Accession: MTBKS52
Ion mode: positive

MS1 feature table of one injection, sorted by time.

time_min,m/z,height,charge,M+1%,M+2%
12.10,485.400,1.6e1,-,-,-
12.10,305.270,1.5e1,-,-,-
12.10,529.417,1.3e1,-,-,-
12.11,372.287,1.7e1,-,-,-
12.11,467.353,1.7e1,-,-,-
12.11,524.380,1.1e1,-,-,-
12.12,336.301,3.4e1,-,-,-
12.12,394.341,2.1e1,-,-,-
12.12,503.358,1.4e1,-,-,-
12.12,102.093,6.1e0,-,-,-
12.13,528.422,3.4e1,-,-,-
12.13,112.519,2.4e1,-,-,-
12.13,449.283,1.3e1,-,-,-
12.13,101.009,6.1e0,-,-,-
12.13,154.964,5.9e0,-,-,-
12.14,485.390,1.7e1,-,-,-
12.14,223.987,1.5e1,-,-,-
12.14,101.077,7.1e0,-,-,-
12.15,144.982,1.4e1,-,-,-
12.16,184.987,4.2e1,-,-,-
12.16,499.416,9.1e0,-,-,-
12.17,100.510,4.2e1,-,-,-
12.17,597.314,1.8e1,-,-,-
12.17,467.368,1.8e1,-,-,-
12.17,140.959,1.0e1,-,-,-
12.18,415.302,4.6e1,-,-,-
12.18,143.965,3.4e1,-,-,-
12.18,291.257,2.6e1,-,-,-
12.18,165.987,1.4e1,-,-,-
12.18,436.288,6.2e0,-,-,-
12.19,111.521,3.1e1,-,-,-
12.19,112.955,5.1e0,-,-,-
12.19,113.967,4.3e1,-,-,-
12.19,402.304,2.4e1,-,-,-
12.19,130.966,2.1e1,-,-,-
12.20,313.243,2.5e1,-,-,-
12.20,600.454,6.1e0,-,-,-
12.21,117.965,8.1e0,-,-,-
12.21,455.201,4.7e0,-,-,-
12.23,183.982,1.0e1,-,-,-
12.23,149.952,5.1e0,-,-,-
12.24,340.364,2.2e1,-,-,-
12.24,115.969,2.1e1,-,-,-
12.24,597.304,1.4e1,-,-,-
12.24,159.976,1.1e1,-,-,-
12.24,110.520,5.1e0,-,-,-
12.24,128.954,2.1e1,-,-,-
12.24,297.147,8.1e0,-,-,-
12.25,371.284,3.7e1,-,-,-
12.26,184.987,3.6e1,-,-,-
12.26,459.336,2.4e1,-,-,-
12.26,580.300,1.1e1,-,-,-
12.27,182.967,2.8e1,-,-,-
12.27,305.274,1.6e1,-,-,-
12.27,153.983,1.1e1,-,-,-
12.28,115.964,1.7e1,-,-,-
12.28,284.909,9.1e0,-,-,-
12.29,144.987,1.3e1,-,-,-
12.30,327.250,2.7e1,-,-,-
12.30,112.522,2.1e1,-,-,-
12.30,493.316,1.6e1,-,-,-
12.30,523.367,3.4e1,-,-,-
12.30,532.373,9.1e0,-,-,-
12.30,619.272,6.1e0,-,-,-
12.31,415.311,3.0e1,-,-,-
12.31,117.968,1.0e1,-,-,-
12.31,372.280,8.1e0,-,-,-
12.31,109.019,4.1e0,-,-,-
12.32,141.993,2.1e1,-,-,-
12.32,112.973,7.1e0,-,-,-
12.32,110.527,7.1e0,-,-,-
12.33,109.522,4.1e0,-,-,-
12.34,241.892,2.3e1,-,-,-
12.34,154.993,1.6e1,-,-,-
12.35,371.289,2.4e1,-,-,-
12.35,481.307,9.5e0,-,-,-
12.35,149.958,5.1e0,-,-,-
12.36,480.314,3.4e1,-,-,-
12.36,112.518,2.3e1,-,-,-
12.36,141.001,2.1e1,-,-,-
12.36,327.255,1.3e1,-,-,-
12.36,471.319,5.1e0,-,-,-
12.37,110.019,3.8e1,-,-,-
12.37,130.967,2.0e1,-,-,-
12.37,114.967,6.3e0,-,-,-
12.37,102.506,4.1e0,-,-,-
12.39,125.969,1.2e1,-,-,-
12.39,126.968,1.1e1,-,-,-
12.40,101.973,4.1e0,-,-,-
12.41,184.991,3.8e1,-,-,-
12.41,117.958,9.3e0,-,-,-
12.41,393.319,9.1e0,-,-,-
12.41,110.520,4.1e0,-,-,-
12.41,186.968,3.2e1,-,-,-
12.41,114.017,6.1e0,-,-,-
12.42,143.960,3.7e1,-,-,-
12.42,149.953,6.1e0,-,-,-
12.43,340.370,2.5e1,-,-,-
12.43,556.452,1.9e1,-,-,-
12.43,517.376,1.8e1,-,-,-
